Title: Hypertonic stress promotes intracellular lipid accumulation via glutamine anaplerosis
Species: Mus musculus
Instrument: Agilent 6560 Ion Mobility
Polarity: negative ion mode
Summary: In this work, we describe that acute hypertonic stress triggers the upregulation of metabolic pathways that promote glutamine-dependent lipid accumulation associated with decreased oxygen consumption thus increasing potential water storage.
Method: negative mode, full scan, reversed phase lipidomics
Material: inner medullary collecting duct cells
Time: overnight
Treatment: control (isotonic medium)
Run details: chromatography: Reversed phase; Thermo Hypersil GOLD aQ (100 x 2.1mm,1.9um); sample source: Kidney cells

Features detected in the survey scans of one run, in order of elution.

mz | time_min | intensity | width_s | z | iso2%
521.4936 | 10.44 | 1.1e4 | 8 | - | -
296.9970 | 10.44 | 1.0e4 | 12 | - | -
585.0276 | 10.44 | 9.9e3 | 54 | - | -
266.9984 | 10.44 | 9.5e3 | 9 | - | -
236.9974 | 10.46 | 1.4e4 | 94 | - | -
531.0215 | 10.46 | 1.2e4 | 281 | - | -
212.9980 | 10.46 | 9.1e3 | 57 | - | -
798.5277 | 10.46 | 8.7e3 | 8 | - | -
261.0007 | 10.46 | 8.6e3 | 44 | - | -
905.5178 | 10.48 | 1.8e4 | 8 | 1 | -
264.9909 | 10.48 | 1.1e4 | 19 | - | -
762.5091 | 10.48 | 7.8e3 | 9 | - | -
243.0045 | 10.48 | 7.7e3 | 8 | - | -
720.4806 | 10.49 | 2.2e4 | 10 | 1 | -
323.0099 | 10.49 | 1.8e4 | 349 | - | -
391.0067 | 10.49 | 1.7e4 | 274 | - | -
369.0034 | 10.49 | 1.5e4 | 39 | - | -
469.0195 | 10.49 | 1.4e4 | 322 | - | -
805.4888 | 10.49 | 1.1e4 | 22 | 1 | -
162.9827 | 10.49 | 1.0e4 | 89 | - | -
791.0444 | 10.49 | 8.7e3 | 49 | - | -
764.5240 | 10.49 | 7.8e3 | 42 | - | -
363.3269 | 10.51 | 1.2e4 | 7 | - | -
337.0081 | 10.51 | 1.1e4 | 27 | - | -
782.5332 | 10.51 | 1.1e4 | 10 | - | -
413.0118 | 10.53 | 1.2e4 | 41 | - | -
417.0128 | 10.53 | 1.2e4 | 232 | - | -
244.9956 | 10.53 | 1.2e4 | 9 | - | -
467.0163 | 10.53 | 1.2e4 | 321 | - | -
259.0011 | 10.56 | 1.8e4 | 212 | - | -
363.0093 | 10.56 | 1.3e4 | 231 | - | -
367.0091 | 10.58 | 1.2e4 | 209 | - | -
345.0075 | 10.58 | 1.1e4 | 35 | - | -
678.4712 | 10.59 | 1.1e4 | 10 | - | -
271.0040 | 10.59 | 9.5e3 | 21 | - | -
228.9912 | 10.59 | 8.9e3 | 51 | - | -
307.0036 | 10.61 | 1.6e4 | 323 | - | -
731.4872 | 10.61 | 7.8e3 | 14 | - | -
561.0273 | 10.63 | 1.3e4 | 337 | - | -
666.5097 | 10.63 | 7.8e3 | 57 | - | -
579.0273 | 10.64 | 1.2e4 | 325 | 2 | -
734.4817 | 10.66 | 1.4e4 | 14 | 1 | -
649.0323 | 10.66 | 1.1e4 | 328 | - | -
220.9850 | 10.68 | 9.0e3 | 80 | - | -
240.9917 | 10.68 | 8.1e3 | 10 | - | -
437.0175 | 10.69 | 1.3e4 | 354 | - | -
845.5877 | 10.69 | 1.2e4 | 8 | 1 | -
315.0073 | 10.69 | 1.1e4 | 83 | - | -
297.0018 | 10.69 | 1.1e4 | 23 | - | -
218.9880 | 10.69 | 1.1e4 | 47 | - | -
965.0604 | 10.69 | 7.7e3 | 335 | - | -
383.0122 | 10.71 | 1.5e4 | 323 | - | -
273.0086 | 10.71 | 1.1e4 | 10 | - | -
377.0087 | 10.71 | 1.1e4 | 37 | - | -
680.4145 | 10.71 | 9.2e3 | 8 | - | -
650.4036 | 10.73 | 1.5e4 | 8 | - | -
255.0028 | 10.73 | 8.7e3 | 18 | - | -
487.0196 | 10.74 | 1.4e4 | 296 | - | -
293.0024 | 10.74 | 1.0e4 | 9 | - | -
166.9940 | 10.74 | 7.7e3 | 88 | - | -
345.0068 | 10.76 | 1.1e4 | 27 | - | -
657.0353 | 10.76 | 1.1e4 | 331 | - | -
473.0151 | 10.78 | 1.2e4 | 156 | - | -
264.9958 | 10.78 | 1.2e4 | 13 | - | -
216.9916 | 10.78 | 1.1e4 | 52 | - | -
305.0210 | 10.78 | 1.0e4 | 16 | - | -
539.0249 | 10.78 | 9.9e3 | 237 | - | -
775.0449 | 10.78 | 9.4e3 | 80 | - | -
222.9989 | 10.78 | 9.3e3 | 65 | - | -
243.0048 | 10.78 | 8.1e3 | 9 | - | -
309.0005 | 10.79 | 1.8e4 | 183 | - | -
355.0133 | 10.79 | 1.6e4 | 305 | - | -
353.0084 | 10.79 | 1.2e4 | 217 | - | -
257.0034 | 10.79 | 1.2e4 | 345 | - | -
305.0061 | 10.79 | 1.1e4 | 15 | - | -
347.0075 | 10.79 | 1.1e4 | 179 | - | -
671.0371 | 10.79 | 1.0e4 | 312 | - | -
327.0031 | 10.79 | 1.0e4 | 64 | - | -
807.0471 | 10.79 | 9.1e3 | 326 | - | -
389.0099 | 10.81 | 1.3e4 | 249 | - | -
475.0197 | 10.81 | 1.2e4 | 157 | - | -
591.0297 | 10.81 | 1.2e4 | 48 | - | -
427.0155 | 10.81 | 1.1e4 | 43 | - | -
261.0005 | 10.81 | 9.8e3 | 19 | - | -
341.0052 | 10.83 | 2.1e4 | 278 | - | -
527.0235 | 10.83 | 1.2e4 | 350 | - | -
535.0217 | 10.83 | 1.1e4 | 269 | - | -
291.0061 | 10.84 | 2.0e4 | 205 | - | -
395.0108 | 10.84 | 1.3e4 | 76 | - | -
365.0122 | 10.84 | 1.2e4 | 322 | - | -
180.9907 | 10.84 | 1.1e4 | 271 | - | -
717.0410 | 10.84 | 9.9e3 | 320 | - | -
279.0024 | 10.84 | 9.6e3 | 62 | - | -
207.0047 | 10.84 | 8.2e3 | 18 | - | -
192.9909 | 10.86 | 1.5e4 | 321 | - | -
403.0122 | 10.86 | 1.3e4 | 32 | - | -
299.0017 | 10.86 | 1.3e4 | 138 | - | -
491.0197 | 10.86 | 1.1e4 | 253 | - | -
239.0593 | 10.86 | 1.1e4 | 8 | - | -
393.0105 | 10.86 | 1.1e4 | 117 | - | -
251.0031 | 10.86 | 1.0e4 | 54 | - | -
409.0109 | 10.86 | 1.0e4 | 330 | - | -
252.9909 | 10.86 | 9.9e3 | 50 | - | -
311.0050 | 10.86 | 8.8e3 | 48 | - | -
898.5605 | 10.88 | 1.7e4 | 9 | 1 | -
226.9965 | 10.88 | 1.6e4 | 180 | - | -
357.0046 | 10.88 | 1.5e4 | 100 | - | -
176.9981 | 10.88 | 1.3e4 | 118 | - | -
247.0005 | 10.88 | 1.3e4 | 327 | - | -
297.0008 | 10.88 | 1.1e4 | 16 | - | -
927.5367 | 10.88 | 9.2e3 | 26 | - | -
233.0041 | 10.88 | 9.0e3 | 54 | - | -
538.4918 | 10.88 | 8.9e3 | 17 | - | -
265.0088 | 10.88 | 8.7e3 | 15 | - | -
229.0078 | 10.88 | 7.8e3 | 51 | - | -
497.0212 | 10.89 | 1.3e4 | 330 | - | -
397.0122 | 10.89 | 1.3e4 | 47 | - | -
449.0162 | 10.89 | 1.2e4 | 111 | - | -
325.0014 | 10.89 | 1.2e4 | 41 | - | -
329.0060 | 10.89 | 1.1e4 | 55 | - | -
343.0062 | 10.89 | 1.1e4 | 319 | - | -
754.5029 | 10.89 | 9.9e3 | 9 | - | -
280.9995 | 10.91 | 1.4e4 | 16 | - | -
333.0095 | 10.91 | 1.3e4 | 239 | - | -
387.0148 | 10.91 | 1.3e4 | 204 | - | -
385.0111 | 10.91 | 1.2e4 | 205 | - | -
230.9879 | 10.91 | 1.2e4 | 32 | - | -
443.0165 | 10.91 | 1.1e4 | 322 | - | -
419.0140 | 10.91 | 1.1e4 | 14 | - | -
555.0241 | 10.91 | 1.1e4 | 115 | - | -
782.5330 | 10.91 | 1.0e4 | 18 | - | -
349.0040 | 10.91 | 1.0e4 | 10 | - | -
369.0336 | 10.91 | 9.4e3 | 42 | - | -
212.9980 | 10.91 | 9.0e3 | 26 | - | -
465.0178 | 10.93 | 1.3e4 | 356 | - | -
565.0264 | 10.93 | 1.2e4 | 45 | - | -
250.9944 | 10.93 | 8.9e3 | 8 | - | -
521.4929 | 10.93 | 8.5e3 | 21 | - | -
241.0084 | 10.94 | 1.3e4 | 17 | - | -
204.9911 | 10.96 | 1.7e4 | 251 | - | -
679.5317 | 10.96 | 1.2e4 | 6 | - | -
529.0240 | 10.96 | 1.2e4 | 241 | - | -
283.0037 | 10.96 | 1.2e4 | 17 | - | -
501.0212 | 10.96 | 1.1e4 | 211 | - | -
379.0087 | 10.96 | 1.1e4 | 15 | - | -
1173.7598 | 10.96 | 9.5e3 | 5 | - | -
270.9979 | 10.96 | 9.4e3 | 24 | - | -
839.0494 | 10.96 | 9.0e3 | 318 | - | -
845.0506 | 10.96 | 8.4e3 | 310 | - | -
650.4038 | 10.98 | 1.8e4 | 8 | 1 | -
373.0103 | 10.98 | 1.7e4 | 354 | - | -
680.4141 | 10.98 | 1.6e4 | 8 | 1 | -
194.9896 | 10.98 | 1.5e4 | 213 | - | -
455.0156 | 10.98 | 1.4e4 | 329 | - | -
313.0065 | 10.98 | 1.3e4 | 108 | - | -
304.9978 | 10.98 | 1.2e4 | 9 | - | -
273.0095 | 10.98 | 1.2e4 | 14 | - | -
349.0075 | 10.98 | 1.2e4 | 230 | - | -
451.0168 | 10.98 | 1.2e4 | 27 | - | -
545.0233 | 10.98 | 1.2e4 | 25 | - | -
559.0265 | 10.98 | 1.1e4 | 114 | - | -
479.0207 | 10.98 | 1.1e4 | 350 | - | -
282.9982 | 10.98 | 1.0e4 | 11 | - | -
425.0138 | 10.98 | 1.0e4 | 107 | - | -
266.9992 | 10.98 | 1.0e4 | 30 | - | -
765.0441 | 10.98 | 9.8e3 | 320 | - | -
232.9851 | 10.98 | 9.2e3 | 55 | - | -
405.0145 | 10.99 | 1.6e4 | 327 | - | -
401.0101 | 10.99 | 1.5e4 | 193 | - | -
339.0072 | 10.99 | 1.5e4 | 307 | - | -
433.0142 | 10.99 | 1.4e4 | 345 | - | -
242.9917 | 10.99 | 1.3e4 | 43 | - | -
445.0151 | 10.99 | 1.3e4 | 128 | - | -
611.0304 | 10.99 | 1.2e4 | 330 | - | -
285.0006 | 10.99 | 1.2e4 | 66 | - | -
511.0229 | 10.99 | 1.2e4 | 321 | - | -
411.0129 | 10.99 | 1.1e4 | 167 | - | -
595.0273 | 10.99 | 1.1e4 | 333 | - | -
567.0247 | 10.99 | 1.1e4 | 303 | - | -
621.0326 | 10.99 | 1.0e4 | 251 | - | -
441.0128 | 10.99 | 1.0e4 | 24 | - | -
459.0190 | 10.99 | 9.9e3 | 18 | - | -
767.0451 | 10.99 | 9.4e3 | 81 | - | -
734.4812 | 10.99 | 8.8e3 | 6 | - | -
810.5150 | 10.99 | 8.6e3 | 5 | - | -
214.9970 | 10.99 | 8.4e3 | 9 | - | -
463.0172 | 11.01 | 1.2e4 | 253 | - | -
335.0050 | 11.01 | 1.2e4 | 88 | - | -
371.0102 | 11.01 | 1.2e4 | 329 | - | -
231.0041 | 11.01 | 1.0e4 | 32 | - | -
263.0030 | 11.01 | 1.0e4 | 22 | - | -
757.0428 | 11.01 | 1.0e4 | 320 | - | -
252.9948 | 11.01 | 9.3e3 | 9 | - | -
220.9859 | 11.01 | 8.6e3 | 10 | - | -
881.0542 | 11.01 | 8.4e3 | 146 | - | -
877.0534 | 11.01 | 7.8e3 | 64 | - | -
289.0071 | 11.03 | 1.3e4 | 139 | - | -
337.0082 | 11.03 | 1.1e4 | 24 | - | -
675.0363 | 11.03 | 1.1e4 | 334 | - | -
703.0399 | 11.03 | 1.0e4 | 332 | - | -
